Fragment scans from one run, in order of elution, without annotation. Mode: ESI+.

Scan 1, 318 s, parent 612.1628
207.029 : 52
223.064 : 272
225.040 : 79
267.000 : 43
281.052 : 999
297.084 : 764
299.061 : 394
299.082 : 57
355.070 : 721
371.110 : 102
373.085 : 202
400.990 : 117
415.040 : 101
489.056 : 51
505.087 : 223
595.133 : 167
595.162 : 125
612.168 : 525

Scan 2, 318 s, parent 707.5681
184.071 : 6
494.497 : 28
500.484 : 23
518.488 : 21
524.503 : 173
648.495 : 249
705.323 : 15
707.568 : 999

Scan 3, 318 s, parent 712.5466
86.093 : 11
184.074 : 329
280.258 : 26
500.488 : 108
518.498 : 72
540.469 : 202
653.458 : 23
656.317 : 16
664.465 : 338
677.550 : 24
683.014 : 76
701.553 : 829
712.543 : 999

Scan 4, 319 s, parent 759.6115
184.073 : 267
683.555 : 14
701.560 : 999
759.612 : 107

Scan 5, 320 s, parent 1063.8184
184.072 : 48
664.466 : 88
665.472 : 18
666.467 : 24
673.362 : 22
701.568 : 203
702.568 : 161
703.559 : 31
713.048 : 24
713.536 : 23
720.556 : 24
723.542 : 660
724.545 : 134
725.535 : 32
725.559 : 29
848.524 : 44
1043.036 : 20
1063.822 : 999

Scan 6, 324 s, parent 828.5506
184.073 : 156
810.596 : 390
828.555 : 999

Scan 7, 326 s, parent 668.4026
57.074 : 22
159.083 : 102
163.109 : 16
175.015 : 11
175.021 : 17
177.129 : 34
215.148 : 83
231.081 : 57
251.103 : 20
253.121 : 88
287.145 : 14
309.188 : 30
391.021 : 17
539.253 : 169
591.441 : 20
595.314 : 417
595.348 : 56
651.381 : 999

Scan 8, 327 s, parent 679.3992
59.063 : 42
184.074 : 76
185.080 : 19
340.356 : 102
558.149 : 14
621.338 : 24
621.361 : 41
677.205 : 19
679.392 : 999

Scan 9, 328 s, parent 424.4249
59.063 : 145
133.087 : 101
149.025 : 42
162.944 : 103
180.957 : 39
222.017 : 22
239.152 : 112
250.253 : 77
355.253 : 249
363.090 : 28
364.257 : 999
364.771 : 70
373.266 : 99
389.368 : 19
407.356 : 20
407.386 : 79
418.209 : 75
424.421 : 169

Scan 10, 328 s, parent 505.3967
59.062 : 450
117.039 : 13
392.242 : 83
445.369 : 127
470.384 : 104
505.399 : 999

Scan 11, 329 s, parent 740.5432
88.114 : 94
184.070 : 79
350.339 : 133
599.498 : 33
681.412 : 35
691.550 : 88
723.411 : 12
740.541 : 999

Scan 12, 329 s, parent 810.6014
184.073 : 114
339.295 : 11
470.363 : 11
616.179 : 11
625.514 : 85
627.496 : 19
651.528 : 14
712.538 : 32
727.505 : 14
728.005 : 17
749.578 : 11
751.430 : 8
751.495 : 28
752.531 : 12
792.590 : 300
792.646 : 8
793.572 : 8
810.599 : 999

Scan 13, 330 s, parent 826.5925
184.073 : 219
621.489 : 14
643.470 : 154
767.464 : 159
768.570 : 14
808.583 : 999
823.880 : 11
826.592 : 671

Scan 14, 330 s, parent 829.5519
184.073 : 237
185.074 : 43
366.373 : 57
383.329 : 61
429.372 : 233
447.335 : 13
447.382 : 16
552.514 : 15
643.472 : 12
742.541 : 50
769.494 : 17
770.479 : 34
809.551 : 13
810.602 : 18
811.602 : 999
811.684 : 17
812.742 : 13
812.766 : 15

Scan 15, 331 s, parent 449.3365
59.063 : 540
59.083 : 8
71.093 : 17
85.104 : 14
142.172 : 37
149.023 : 13
150.027 : 19
164.083 : 7
165.093 : 50
413.374 : 42
431.382 : 310
432.355 : 21
449.343 : 999

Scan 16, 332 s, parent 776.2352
184.074 : 64
223.064 : 52
266.998 : 32
281.052 : 130
297.082 : 47
341.018 : 101
355.070 : 369
371.103 : 371
389.113 : 27
415.038 : 26
429.090 : 162
445.121 : 211
503.108 : 123
519.139 : 54
593.455 : 106
717.446 : 100
741.197 : 137
776.231 : 999

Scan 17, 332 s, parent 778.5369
184.074 : 207
281.053 : 31
283.049 : 21
341.021 : 23
355.072 : 60
356.072 : 41
357.068 : 55
371.101 : 56
372.099 : 30
373.100 : 52
429.089 : 22
430.092 : 22
431.088 : 37
445.124 : 28
447.117 : 44
505.105 : 30
743.194 : 44
778.540 : 999

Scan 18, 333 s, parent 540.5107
59.062 : 237
88.115 : 54
89.058 : 73
133.085 : 103
133.092 : 50
133.103 : 25
166.095 : 37
177.111 : 64
181.016 : 29
227.055 : 32
301.063 : 37
327.205 : 288
341.182 : 26
372.967 : 28
505.077 : 32
505.486 : 80
523.428 : 274
540.505 : 999

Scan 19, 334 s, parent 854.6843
113.134 : 13
149.024 : 155
167.033 : 44
184.073 : 70
261.148 : 36
279.158 : 81
391.284 : 999
408.309 : 50
429.374 : 264
447.348 : 165
464.410 : 28
577.516 : 25
754.554 : 13
794.477 : 15
810.481 : 32
810.504 : 48
836.607 : 141
854.675 : 107

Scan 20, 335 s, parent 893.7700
165.092 : 82
327.287 : 28
329.297 : 35
429.372 : 999
430.377 : 79
447.381 : 29
447.396 : 37
613.513 : 37
613.537 : 25
614.524 : 372
615.526 : 351
616.526 : 663
776.527 : 26
806.557 : 111
862.988 : 55
876.443 : 41
876.558 : 214
893.761 : 107

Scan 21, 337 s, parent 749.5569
184.073 : 20
185.078 : 5
450.292 : 15
502.333 : 23
547.472 : 16
566.488 : 112
690.483 : 150
730.521 : 6
730.566 : 5
747.141 : 6
749.551 : 999

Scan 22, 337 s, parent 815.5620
184.072 : 45
203.144 : 12
219.174 : 290
233.189 : 112
362.177 : 12
502.326 : 12
517.312 : 31
599.521 : 11
728.578 : 17
753.525 : 51
756.463 : 23
756.547 : 20
757.532 : 11
797.622 : 35
798.539 : 50
802.538 : 15
804.556 : 13
815.562 : 999

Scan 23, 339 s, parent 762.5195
184.073 : 999
310.308 : 61
311.316 : 63
337.270 : 39
569.456 : 35
579.486 : 58
621.487 : 746
704.532 : 72
745.537 : 56
745.565 : 76

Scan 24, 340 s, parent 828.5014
184.074 : 302
185.079 : 45
450.296 : 17
502.331 : 15
547.476 : 23
548.278 : 19
551.513 : 19
600.306 : 33
645.477 : 55
709.422 : 26
727.565 : 15
768.476 : 36
768.502 : 19
769.462 : 94
809.588 : 27
810.596 : 999
825.822 : 15
825.907 : 19

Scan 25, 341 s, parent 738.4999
109.103 : 13
184.073 : 160
295.225 : 32
304.271 : 22
337.268 : 19
423.273 : 13
554.493 : 26
555.469 : 13
555.495 : 191
595.596 : 15
597.488 : 999
678.478 : 16
678.499 : 27
679.489 : 289
736.182 : 73

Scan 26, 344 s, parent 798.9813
113.129 : 34
149.025 : 521
167.027 : 94
167.036 : 67
184.075 : 455
279.163 : 173
391.285 : 999
391.310 : 84
392.290 : 189
756.542 : 58
780.585 : 59
796.019 : 60

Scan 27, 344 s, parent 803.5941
203.143 : 24
204.147 : 16
219.175 : 999
220.178 : 820
221.180 : 223
620.469 : 14
730.465 : 57
744.456 : 12
786.530 : 353
800.975 : 19

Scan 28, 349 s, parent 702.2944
184.073 : 999
185.074 : 98
223.065 : 18
259.242 : 57
266.993 : 13
341.009 : 26
341.029 : 39
355.068 : 59
355.084 : 23
371.101 : 83
429.085 : 71

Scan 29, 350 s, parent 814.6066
184.073 : 135
756.552 : 999
780.553 : 18
781.561 : 14
814.606 : 225

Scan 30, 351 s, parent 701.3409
184.074 : 999

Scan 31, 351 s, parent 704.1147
86.098 : 35
125.001 : 58
184.074 : 999
185.077 : 72
685.560 : 37
686.566 : 14
701.318 : 17

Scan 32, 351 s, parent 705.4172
86.098 : 12
125.000 : 27
184.074 : 999
185.077 : 377
186.078 : 157
687.570 : 54
703.313 : 26

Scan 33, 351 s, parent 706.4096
125.001 : 21
184.074 : 999
185.077 : 424
186.078 : 332
187.082 : 47
688.570 : 54
703.573 : 23
704.322 : 27

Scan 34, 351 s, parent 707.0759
86.098 : 30
125.000 : 56
127.000 : 15
184.073 : 999
185.077 : 384
186.079 : 359
187.080 : 59
650.512 : 28
688.571 : 56
703.573 : 88

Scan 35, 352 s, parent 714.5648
86.099 : 20
184.073 : 316
187.152 : 11
263.238 : 27
502.492 : 34
520.502 : 44
542.491 : 234
573.488 : 564
599.507 : 27
666.437 : 21
666.480 : 278
685.017 : 14
685.027 : 29
703.577 : 999
704.574 : 44
712.256 : 15

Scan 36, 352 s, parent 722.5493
184.075 : 14
264.272 : 9
280.267 : 20
433.262 : 9
462.796 : 18
502.496 : 72
503.506 : 5
520.508 : 92
521.510 : 11
652.445 : 12
656.437 : 10
682.451 : 33
693.008 : 59
693.039 : 18
693.498 : 7
693.524 : 9
720.234 : 12
722.549 : 999

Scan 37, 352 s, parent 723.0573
184.076 : 9
264.265 : 15
280.263 : 14
308.307 : 7
462.796 : 6
502.501 : 64
503.500 : 29
520.505 : 59
521.514 : 44
656.428 : 6
682.458 : 27
683.461 : 9
693.011 : 29
693.515 : 52
693.547 : 10
720.707 : 9
723.049 : 999

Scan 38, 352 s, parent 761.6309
184.074 : 280
525.318 : 12
703.573 : 999
761.621 : 135

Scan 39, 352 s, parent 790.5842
124.999 : 21
184.074 : 999
185.077 : 128
186.080 : 67
607.467 : 62
647.507 : 17
649.505 : 62
703.573 : 994
731.464 : 95
756.551 : 277
757.554 : 208
757.585 : 33
772.623 : 27
780.554 : 529
781.556 : 548
782.568 : 725
783.573 : 416
788.089 : 50

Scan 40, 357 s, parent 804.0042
184.074 : 555
185.077 : 48
219.174 : 16
502.322 : 12
599.505 : 18
620.477 : 19
621.484 : 84
744.456 : 14
744.549 : 33
745.481 : 122
745.559 : 374
746.560 : 20
756.552 : 12
773.033 : 12
781.055 : 14
782.565 : 880
783.570 : 999
784.576 : 249

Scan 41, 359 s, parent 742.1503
184.073 : 999
185.071 : 153
186.080 : 106
528.530 : 65
542.490 : 98
573.474 : 67
600.509 : 310
601.486 : 121
601.521 : 379
683.479 : 55
701.192 : 74
726.548 : 38
727.570 : 190
727.583 : 114
729.593 : 76
732.547 : 76

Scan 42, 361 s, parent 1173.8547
184.085 : 54
502.327 : 71
730.610 : 47
735.608 : 47
751.558 : 131
751.589 : 134
753.591 : 38
781.567 : 49
782.570 : 999
783.568 : 965
784.567 : 101
794.579 : 39
795.566 : 49
804.564 : 66
805.551 : 40
806.568 : 99
807.566 : 80
1143.854 : 47

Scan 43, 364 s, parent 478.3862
88.114 : 999
109.103 : 14
149.019 : 17
327.241 : 19
337.274 : 38
355.228 : 20
371.087 : 27
371.102 : 11
461.356 : 97
478.391 : 672

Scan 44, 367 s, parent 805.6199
125.003 : 10
184.073 : 493
185.073 : 7
415.208 : 8
526.333 : 7
550.329 : 7
600.504 : 23
621.488 : 20
622.488 : 53
745.479 : 15
746.452 : 7
746.479 : 38
746.507 : 9
769.482 : 12
782.566 : 50
783.571 : 11
787.601 : 14
805.616 : 999

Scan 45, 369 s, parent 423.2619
86.097 : 32
86.107 : 12
125.002 : 49
163.009 : 32
163.023 : 24
179.038 : 12
214.995 : 36
231.069 : 28
259.111 : 20
313.198 : 11
367.197 : 999
368.198 : 789
388.334 : 37
406.330 : 31
419.246 : 102
419.264 : 64

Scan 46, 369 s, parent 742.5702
184.074 : 152
185.079 : 8
186.082 : 7
352.358 : 5
562.517 : 10
599.508 : 19
601.511 : 104
627.539 : 5
724.565 : 15
734.576 : 7
742.570 : 999

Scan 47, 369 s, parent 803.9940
125.000 : 12
184.074 : 493
185.078 : 49
413.266 : 16
745.471 : 21
758.585 : 11
780.055 : 11
782.570 : 913
783.572 : 999
784.572 : 256

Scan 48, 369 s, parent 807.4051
86.099 : 28
125.001 : 59
184.075 : 999
185.078 : 380
496.339 : 22
497.343 : 23
804.983 : 198

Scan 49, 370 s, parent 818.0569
184.074 : 666
185.077 : 74
478.326 : 94
550.331 : 100
645.481 : 110
646.492 : 87
759.572 : 999
760.562 : 67
769.471 : 97
770.471 : 84
783.578 : 63
784.587 : 62
806.566 : 663
807.573 : 626
808.575 : 145
809.590 : 236
810.593 : 143
818.051 : 398

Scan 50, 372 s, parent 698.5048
119.086 : 176
413.326 : 24
547.396 : 36
557.490 : 11
561.374 : 16
681.469 : 999
698.500 : 408

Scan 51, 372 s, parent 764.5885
184.073 : 200
579.533 : 379
623.502 : 999
762.100 : 10

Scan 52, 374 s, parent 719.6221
125.000 : 22
184.073 : 999
185.076 : 317
186.078 : 114
701.581 : 48

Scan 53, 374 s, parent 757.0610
125.001 : 42
184.073 : 999
185.075 : 112
185.091 : 20
186.071 : 20
502.331 : 168
757.056 : 324

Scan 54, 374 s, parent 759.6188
86.098 : 49
125.000 : 111
166.063 : 18
184.073 : 999
184.850 : 56
184.864 : 44
184.962 : 80
185.075 : 395
185.802 : 15
186.798 : 18
479.333 : 16
496.338 : 43
497.342 : 70
502.326 : 21
503.331 : 29
576.505 : 44
757.134 : 288
757.668 : 15

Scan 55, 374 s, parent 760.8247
86.098 : 34
125.000 : 86
184.073 : 999
184.962 : 17
185.076 : 594
186.078 : 372
497.343 : 32
498.343 : 26
503.333 : 13
504.333 : 14
577.509 : 18
758.134 : 166

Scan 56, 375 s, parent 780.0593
125.000 : 14
184.074 : 687
185.077 : 99
186.079 : 15
597.486 : 18
721.483 : 15
758.568 : 733
759.572 : 999
760.576 : 448
761.580 : 19

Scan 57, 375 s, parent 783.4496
86.098 : 33
125.000 : 82
184.073 : 999
184.850 : 16
184.962 : 53
185.076 : 415
496.338 : 34
497.343 : 39
527.332 : 21
600.503 : 16
781.057 : 215

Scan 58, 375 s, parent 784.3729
86.097 : 17
125.000 : 40
184.073 : 999
185.076 : 464
186.078 : 195
497.343 : 15
782.051 : 109

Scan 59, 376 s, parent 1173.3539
184.072 : 80
758.568 : 259
759.567 : 38
759.597 : 21
760.561 : 33
780.543 : 67
780.578 : 21
781.567 : 27
782.566 : 999
783.572 : 178
796.583 : 20
804.553 : 54
805.566 : 74
806.564 : 101
808.579 : 41
830.531 : 13
830.580 : 14
1173.339 : 163

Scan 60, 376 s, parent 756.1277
86.097 : 43
124.992 : 21
184.073 : 999
184.095 : 25

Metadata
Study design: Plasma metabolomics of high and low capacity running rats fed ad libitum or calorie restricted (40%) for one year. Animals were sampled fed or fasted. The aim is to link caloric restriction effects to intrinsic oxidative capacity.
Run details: method: reversed phase LC-QTOF; run type: pooled QC
Dataset: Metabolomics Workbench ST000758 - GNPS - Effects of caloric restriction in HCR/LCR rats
